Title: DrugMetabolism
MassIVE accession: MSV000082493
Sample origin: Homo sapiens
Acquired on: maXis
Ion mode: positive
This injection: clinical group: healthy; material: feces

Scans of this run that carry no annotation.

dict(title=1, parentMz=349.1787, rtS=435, peak_list=[
    (349.1836,999),
    (347.1836,122),
    (268.1199,100),
    (171.0473,90),
    (175.0127,90),
    (109.0961,84),
    (237.9789,80),
    (345.1739,80),
    (253.9117,74),
    (324.7612,74),
    (248.1340,71),
    (240.0014,67),
    (240.9814,64),
    (253.0309,64),
    (293.1277,64),
    (309.1560,64)
])

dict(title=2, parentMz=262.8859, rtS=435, peak_list=[
    (261.1306,999),
    (235.8992,74),
    (233.8972,71),
    (238.8765,54),
    (243.8834,48),
    (245.8775,41),
    (194.8712,40),
    (251.9187,35),
    (232.8659,31),
    (183.1008,27),
    (256.8958,26),
    (220.8665,24),
    (230.8665,21),
    (253.9065,21),
    (88.0391,21),
    (249.8801,21)
])

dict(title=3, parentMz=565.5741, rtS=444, peak_list=[
    (565.5685,999),
    (310.3128,521),
    (282.2785,499),
    (299.3069,125),
    (309.3263,114),
    (283.2838,95),
    (281.2973,93),
    (311.3125,88),
    (209.1154,87),
    (327.3365,68),
    (237.1122,63),
    (507.4012,55),
    (293.1712,34),
    (563.4899,30),
    (312.3181,26),
    (210.1209,25),
    (153.0527,24),
    (328.3433,22)
])

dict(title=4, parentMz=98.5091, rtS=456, peak_list=[
    (87.0002,999),
    (96.0041,365),
    (88.0206,109),
    (90.9478,109),
    (97.0059,94),
    (95.0073,91)
])
